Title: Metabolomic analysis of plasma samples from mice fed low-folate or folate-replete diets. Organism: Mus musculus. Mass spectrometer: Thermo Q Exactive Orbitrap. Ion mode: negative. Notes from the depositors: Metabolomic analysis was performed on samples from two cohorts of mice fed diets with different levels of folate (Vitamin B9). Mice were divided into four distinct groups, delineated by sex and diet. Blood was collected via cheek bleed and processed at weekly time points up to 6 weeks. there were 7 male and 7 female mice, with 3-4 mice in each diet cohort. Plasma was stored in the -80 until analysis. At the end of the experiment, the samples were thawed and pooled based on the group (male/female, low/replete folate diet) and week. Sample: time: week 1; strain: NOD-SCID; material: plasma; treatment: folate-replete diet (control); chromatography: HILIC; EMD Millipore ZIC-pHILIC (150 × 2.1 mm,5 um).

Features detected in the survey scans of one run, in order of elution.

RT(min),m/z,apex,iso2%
13.52,146.096,4.6e4,-
13.52,334.143,3.8e4,-
13.54,185.091,3.3e5,-
13.54,331.184,2.1e5,13
13.54,251.063,4.9e4,-
13.56,219.067,5.9e4,-
13.64,153.113,2.2e5,-
13.64,145.093,3.9e4,-
13.68,96.009,6.5e4,-
13.70,203.089,2.4e5,-
13.70,205.087,3.9e4,-
13.88,162.960,6.8e4,-
13.90,188.940,4.3e4,-
13.96,125.900,5.9e4,-
13.98,341.193,2.1e5,-
13.98,138.094,1.6e5,-
13.98,381.204,3.9e4,-
14.02,413.163,3.8e4,-
14.04,229.062,6.0e4,-
14.06,293.064,1.2e5,-
14.06,196.058,6.0e4,-
14.06,271.082,5.5e4,-
14.06,362.149,5.4e4,-
14.08,156.078,3.6e5,-
14.08,384.193,1.6e5,-
14.10,565.296,8.2e4,-
14.12,178.060,4.7e5,3
14.12,521.328,3.3e5,4
14.12,347.217,2.9e5,-
14.12,174.102,1.7e5,-
14.12,391.181,1.6e5,-
14.12,531.336,1.1e5,-
14.12,211.061,9.7e4,-
14.12,695.444,8.3e4,-
14.12,385.174,5.8e4,-
14.12,391.168,5.6e4,-
14.12,347.070,3.8e4,-
14.14,213.085,1.5e5,-
14.14,182.110,6.8e4,-
14.14,357.225,6.7e4,-
14.14,94.993,6.4e4,-
14.14,187.071,4.8e4,-
14.14,543.296,4.8e4,-
14.16,138.094,3.8e5,-
14.16,379.207,2.2e5,-
14.16,279.069,4.7e4,-
14.16,355.056,3.9e4,-
14.18,173.046,3.7e4,-
14.22,205.095,1.1e5,-
14.26,253.077,9.9e4,-
14.26,301.051,7.8e4,-
14.26,125.900,4.1e4,-
14.28,143.108,2.2e5,-
14.28,235.079,1.9e5,-
14.40,94.993,8.0e4,-
14.54,187.120,1.1e5,-
14.61,78.959,5.0e4,-
14.61,246.992,3.9e4,-
14.63,125.900,4.1e4,-
14.67,114.936,1.1e5,-
14.69,94.993,7.7e4,-
14.77,125.900,5.8e4,-
14.77,176.942,3.7e4,-
14.81,78.959,5.1e4,-
14.87,125.900,5.6e4,-
14.89,114.936,1.0e5,-
14.99,145.099,1.8e5,-
15.07,116.929,2.7e5,-
15.07,94.993,8.8e4,-
15.11,78.959,4.2e4,-
15.11,132.985,4.2e4,-
15.30,114.933,7.0e4,-
15.30,134.920,4.0e4,-
15.34,78.959,4.1e4,-
15.38,121.030,2.0e5,-
15.40,114.936,1.1e5,-
15.40,220.937,6.6e4,-
15.44,123.902,2.1e5,-
15.44,194.940,9.6e4,-
15.44,152.971,5.1e4,-
15.46,134.961,7.6e4,-
15.46,206.047,6.6e4,-
15.50,90.971,1.1e5,-
15.52,94.993,9.8e4,-
15.54,276.932,7.7e4,-
15.58,78.959,4.2e4,-
15.62,123.902,2.6e5,-
15.73,78.959,4.4e4,-
15.77,195.906,4.9e4,-
15.79,260.874,2.0e5,-
15.79,336.899,1.2e5,-
15.79,114.936,1.0e5,-
15.79,254.982,9.3e4,-
15.79,282.856,7.8e4,-
15.79,335.903,3.9e4,-
15.81,406.903,1.7e5,16
15.81,158.926,8.8e4,-
15.81,78.959,4.9e4,-
15.81,484.880,3.8e4,-
15.83,118.942,4.0e4,-
15.85,318.859,1.2e5,-
15.93,114.936,1.1e5,-
15.95,121.030,2.0e5,-
16.03,293.892,4.6e4,-
16.05,123.902,3.0e5,-
16.05,194.906,2.9e5,-
16.05,114.936,1.1e5,-
16.11,94.993,1.2e5,-
16.13,257.925,5.5e4,-
16.15,298.914,9.4e4,-
16.15,358.881,6.4e4,-
16.23,208.935,5.5e4,-
16.23,414.846,4.0e4,-
16.25,310.903,1.2e5,-
16.25,78.959,3.8e4,-
16.44,114.936,1.0e5,-
16.46,156.944,1.3e5,-
16.46,280.904,6.6e4,-
16.48,122.968,1.2e5,-
16.54,139.007,1.7e5,-
16.54,328.926,1.4e5,-
16.54,94.993,1.2e5,-
16.56,233.925,9.6e4,-
16.60,314.887,8.7e4,-
16.62,174.955,1.8e5,-
16.62,292.892,1.8e5,-
16.62,234.922,6.9e4,-
16.62,272.884,5.8e4,-
16.62,392.864,4.3e4,-
16.62,370.870,3.8e4,-
16.64,123.902,3.3e5,-
16.64,114.936,9.8e4,-
16.74,123.902,3.4e5,-
16.78,114.936,9.0e4,-
16.80,155.947,1.3e5,-
16.80,174.962,4.3e4,-
16.82,250.948,9.2e4,-
17.08,172.970,6.0e4,-
17.12,214.833,5.3e4,-
17.17,170.997,1.5e5,-
17.17,140.966,1.0e5,-
17.17,156.955,5.8e4,-
17.19,173.958,2.8e5,-
17.25,123.902,3.3e5,-
17.25,94.993,1.4e5,-
17.27,121.030,1.7e5,-
17.27,154.960,6.5e4,-
17.33,116.960,4.1e4,-
17.35,320.896,6.7e4,-
17.39,94.993,1.4e5,-
17.43,204.914,1.2e5,-
17.43,254.920,6.6e4,-
17.45,180.959,2.1e5,-
17.47,203.835,5.0e4,-
17.49,162.960,4.8e5,-
17.49,212.835,4.6e4,-
17.53,376.862,4.6e4,-
17.53,354.880,3.9e4,-
17.55,140.978,2.2e5,-
17.55,246.930,1.9e5,-
17.55,244.906,1.2e5,-
17.55,312.012,6.2e4,-
17.57,100.986,4.9e5,-
17.57,310.878,9.7e4,-
17.57,312.902,8.9e4,-
17.57,377.984,5.1e4,-
17.57,286.923,4.7e4,-
17.57,328.879,4.3e4,-
17.57,378.874,4.2e4,-
17.59,169.099,9.6e4,-
17.59,350.871,9.0e4,-
17.59,417.976,3.9e4,-
17.61,416.843,7.2e4,-
17.61,418.867,7.1e4,-
17.61,434.857,6.6e4,-
17.61,456.835,5.6e4,-
17.61,394.851,4.0e4,-
17.61,250.921,3.9e4,-
17.63,384.877,1.3e5,-
17.63,515.832,8.9e4,-
17.63,336.889,8.6e4,-
17.63,409.868,8.2e4,-
17.63,495.836,7.8e4,-
17.63,303.903,7.1e4,-
17.63,462.850,7.1e4,-
17.63,568.816,5.8e4,-
17.63,331.895,5.4e4,-
17.63,408.856,5.4e4,-
17.63,205.833,5.4e4,-
17.63,540.821,5.0e4,-
17.63,840.706,4.9e4,-
17.63,351.891,4.9e4,-
17.63,646.788,4.1e4,-
17.63,375.870,4.1e4,-
17.63,523.821,3.8e4,-
17.63,355.873,3.7e4,-
17.65,94.993,1.6e5,-
17.65,389.871,7.3e4,-
17.65,548.817,6.6e4,-
17.65,417.862,5.8e4,-
